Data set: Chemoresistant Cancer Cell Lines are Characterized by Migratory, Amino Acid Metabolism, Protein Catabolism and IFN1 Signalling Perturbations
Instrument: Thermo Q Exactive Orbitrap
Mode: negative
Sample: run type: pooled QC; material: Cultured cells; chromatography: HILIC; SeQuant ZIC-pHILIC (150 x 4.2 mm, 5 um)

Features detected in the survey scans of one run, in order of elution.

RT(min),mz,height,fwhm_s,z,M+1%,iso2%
11.56,221.7888,5.5e5,14,-,-,-
11.59,145.0956,1.1e6,10,-,-,-
11.61,257.7847,3.0e6,16,-,-,-
11.61,250.8168,1.2e6,12,-,-,-
11.61,206.8355,7.9e5,26,-,-,-
11.61,221.8112,5.8e5,6,-,-,-
11.62,141.9203,1.1e6,18,-,-,-
11.62,263.7780,9.0e5,15,-,-,-
11.62,286.8016,7.7e5,9,-,-,-
11.62,143.9185,4.7e5,7,-,-,-
11.64,261.7801,2.5e6,17,-,-,-
11.64,515.3267,1.8e6,64,-,-,-
11.64,232.8509,6.6e5,13,-,-,-
11.64,319.7853,5.5e5,8,-,-,-
11.65,248.8190,8.5e5,15,-,-,-
11.65,233.9826,6.7e5,9,-,-,-
11.67,188.9035,2.9e6,11,-,-,-
11.67,230.8529,1.1e6,12,-,-,-
11.67,251.8894,1.1e6,7,-,-,-
11.67,116.9343,7.9e5,87,-,-,-
11.67,284.8038,6.6e5,7,-,-,-
11.68,339.7494,6.1e5,10,-,-,-
11.68,229.0325,4.0e5,20,-,-,-
11.70,249.8927,2.1e6,7,-,-,-
11.70,271.9656,2.0e6,21,-,-,-
11.70,288.1558,9.0e5,13,-,-,-
11.70,222.8738,7.4e5,8,-,-,-
11.70,224.8706,6.2e5,5,-,-,-
11.70,218.8279,4.9e5,8,-,-,-
11.71,146.0819,1.7e6,13,-,-,-
11.71,208.0457,1.3e6,11,-,-,-
11.71,123.9887,8.0e5,14,-,-,-
11.71,253.8883,7.2e5,6,-,-,-
11.73,163.8820,1.5e6,17,-,-,-
11.73,230.0276,1.3e6,16,-,-,-
11.73,248.9240,7.7e5,12,-,-,-
11.74,146.9651,2.1e6,13,-,-,-
11.74,145.9373,1.9e6,24,-,-,-
11.74,144.1696,1.7e6,27,-,-,-
11.74,275.9430,7.1e5,9,-,-,-
11.74,321.7837,6.4e5,10,-,-,-
11.74,293.7696,4.5e5,5,-,-,-
11.77,144.1725,1.8e6,17,-,-,-
11.77,114.9363,1.1e6,107,-,-,-
11.77,199.1338,5.3e5,7,-,-,-
11.79,306.0577,5.8e5,6,-,-,-
11.82,334.8826,8.7e5,28,-,-,-
11.82,356.1374,7.5e5,29,-,-,-
11.83,127.0400,2.8e6,27,-,-,-
11.83,89.0270,8.2e5,15,-,-,-
11.83,389.1191,7.8e5,9,-,-,-
11.85,245.9495,9.5e5,19,-,-,-
11.86,420.8133,3.1e6,27,-,-,-
11.86,243.0617,2.6e6,13,-,-,-
11.86,313.0898,2.2e6,14,-,-,-
11.86,295.9046,1.5e6,19,-,-,-
11.86,334.6569,1.2e6,15,-,-,-
11.86,511.7443,1.1e6,32,-,-,-
11.88,342.8445,3.4e6,14,-,-,-
11.88,424.8094,2.9e6,30,-,-,-
11.88,206.9717,2.5e6,21,-,-,-
11.88,291.1079,1.3e6,17,-,-,-
11.88,208.9699,1.1e6,17,-,-,-
11.88,297.9028,1.1e6,28,-,-,-
11.89,145.0036,2.3e6,6,-,-,-
11.89,330.6613,2.2e6,16,-,-,-
11.89,340.8465,2.1e6,12,-,-,-
11.89,355.0276,1.9e6,11,-,-,-
11.89,207.0505,1.2e6,27,-,-,-
11.89,426.8078,9.6e5,25,-,-,-
11.89,328.6637,8.4e5,21,-,-,-
11.89,205.8215,8.0e5,20,-,-,-
11.89,337.8747,7.5e5,8,-,-,-
11.91,246.9438,1.9e6,15,-,-,-
11.91,344.8423,1.9e6,12,-,-,-
11.91,101.0560,5.4e5,14,-,-,-
11.93,145.0758,2.5e6,26,-,-,-
11.93,332.6593,2.3e6,14,-,-,-
11.93,145.0947,2.0e6,20,-,-,-
11.93,597.3861,1.0e6,12,-,-,-
11.93,203.8238,7.9e5,13,-,-,-
11.93,221.7888,6.0e5,8,-,-,-
11.94,278.7967,7.7e5,36,-,-,-
11.94,92.0674,5.2e5,24,-,-,-
11.97,145.0816,1.5e6,24,-,-,-
11.99,145.0063,1.7e6,6,-,-,-
11.99,167.0320,1.6e6,28,-,-,-
11.99,128.0712,4.6e5,8,-,-,-
12.00,293.7693,5.4e5,34,-,-,-
12.02,283.8009,5.1e5,15,-,-,-
12.03,256.2357,7.6e5,91,-,-,-
12.05,371.2177,1.9e6,31,-,-,-
12.05,179.0556,8.2e5,15,-,-,-
12.05,175.0607,7.6e5,17,-,-,-
12.05,277.9316,5.3e5,9,-,-,-
12.05,311.8680,4.0e5,14,-,-,-
12.06,740.4939,1.7e6,39,1,41,-
12.06,118.0755,5.0e5,9,-,-,-
12.06,414.1182,4.4e5,5,-,-,-
12.08,180.0332,2.9e6,12,-,-,-
12.08,195.9952,1.1e6,15,-,-,-
12.08,116.0841,4.7e5,12,-,-,-
12.08,91.0398,4.1e5,8,-,-,-
12.09,116.0559,6.0e5,5,-,-,-
12.09,145.9376,5.0e5,5,-,-,-
12.09,116.0647,4.8e5,9,-,-,-
12.11,210.9905,1.9e6,9,-,-,-
12.11,149.0450,1.3e6,12,-,-,-
12.11,196.0036,7.7e5,12,-,-,-
12.11,295.0720,5.7e5,12,-,-,-
12.11,217.9649,5.6e5,10,-,-,-
12.11,144.1721,3.9e5,7,-,-,-
12.12,513.3279,3.3e6,34,-,-,-
12.12,296.0728,2.2e6,14,-,-,-
12.12,143.0460,1.9e6,13,-,-,-
12.12,122.0852,1.7e6,15,-,-,-
12.12,304.9000,1.2e6,14,-,-,-
12.12,302.9022,1.1e6,15,-,-,-
12.12,330.9756,7.0e5,10,-,-,-
12.12,350.1558,6.3e5,11,-,-,-
12.12,197.9923,6.1e5,12,-,-,-
12.12,412.0776,4.7e5,8,-,-,-
12.12,229.7903,4.7e5,25,-,-,-
12.12,372.2209,4.6e5,15,-,-,-
12.14,215.9672,2.3e6,14,-,-,-
12.14,739.4960,1.5e6,31,-,-,-
12.14,677.4951,1.0e6,31,1,44,-
12.14,313.8656,6.6e5,15,-,-,-
12.14,332.9731,5.5e5,12,-,-,-
12.14,171.0659,4.0e5,30,-,-,-
12.15,212.9888,7.9e5,10,-,-,-
12.15,176.0713,7.2e5,44,-,-,-
12.15,226.1637,6.0e5,34,-,-,-
12.17,213.9696,2.7e6,15,-,-,-
12.17,393.8325,4.6e5,10,-,-,-
12.17,152.9953,4.5e5,16,-,-,-
12.17,198.0016,4.1e5,10,-,-,-
12.18,306.8979,4.2e5,16,-,-,-
12.18,187.1082,4.1e5,14,-,-,-
12.21,476.6254,5.2e5,41,-,-,-
12.24,587.2004,1.8e6,38,-,-,-
12.26,94.9803,1.6e6,24,-,-,-
12.29,105.0190,1.3e6,12,-,-,-
12.30,589.1986,7.1e5,36,-,-,-
12.32,585.2028,1.6e6,38,1,32,-
12.32,399.6649,8.1e5,26,-,-,-
12.32,318.7235,7.6e5,89,-,-,-
12.32,305.7626,6.3e5,38,-,-,-
12.33,400.1283,1.2e6,15,1,20,-
12.33,301.7667,7.0e5,41,-,-,-
12.35,290.0875,1.2e6,15,-,-,-
12.35,170.9964,6.3e5,22,-,-,-
12.35,204.8374,5.7e5,36,-,-,-
12.38,96.9695,7.6e5,38,-,-,-
12.38,98.9336,6.5e5,30,-,-,-
12.39,193.9878,6.3e5,13,-,-,-
12.39,191.0192,5.3e5,13,-,-,-
12.39,311.8500,5.1e5,12,-,-,-
12.41,211.9541,3.5e6,11,1,6,76
12.41,120.0695,9.6e5,12,-,-,-
12.41,193.9796,5.3e5,14,-,-,-
12.41,154.0482,5.0e5,14,-,-,-
12.42,300.8865,1.2e6,15,-,-,-
12.42,215.9491,6.4e5,11,-,-,-
12.42,304.8823,6.2e5,12,-,-,-
12.42,362.1020,4.2e5,12,-,-,-
12.42,178.8147,4.0e5,10,-,-,-
12.44,302.8845,1.2e6,14,-,-,-
12.44,391.8168,3.9e5,14,-,-,-
12.45,487.3042,4.5e5,15,-,-,-
12.45,114.0699,3.9e5,4,-,-,-
12.48,216.8297,3.0e6,94,-,-,-
12.48,179.0556,2.0e6,10,-,-,-
12.48,307.8664,4.9e5,16,-,-,-
12.48,205.8518,4.3e5,22,-,-,-
12.50,470.6310,3.9e5,23,-,-,-
12.57,328.6637,9.3e5,8,-,-,-
12.57,131.0903,6.5e5,29,-,-,-
12.57,336.6543,5.8e5,9,-,-,-
12.57,323.6938,5.0e5,9,-,-,-
12.59,342.8445,2.4e6,9,-,-,-
12.59,353.0294,2.2e6,8,-,-,-
12.59,330.6615,2.2e6,13,-,-,-
12.59,332.6594,1.9e6,15,-,-,-
12.59,340.8467,1.8e6,9,-,-,-
12.59,344.8423,1.4e6,10,-,-,-
12.59,207.0244,6.1e5,13,-,-,-
12.61,246.9436,2.6e6,12,-,-,-
12.61,206.9716,2.1e6,9,-,-,-
12.61,145.0967,1.7e6,8,-,-,-
12.61,355.0277,8.5e5,8,-,-,-
12.61,208.9700,8.0e5,12,-,-,-
12.61,598.3895,5.8e5,16,-,-,-
12.61,513.7411,4.3e5,14,-,-,-
12.62,167.0320,2.9e6,12,-,-,-
12.62,426.8077,6.7e5,13,-,-,-
12.62,199.1337,5.8e5,36,-,-,-
12.62,89.0272,5.2e5,13,-,-,-
12.64,127.0400,2.0e6,13,-,-,-
12.64,229.0324,1.2e6,6,-,-,-
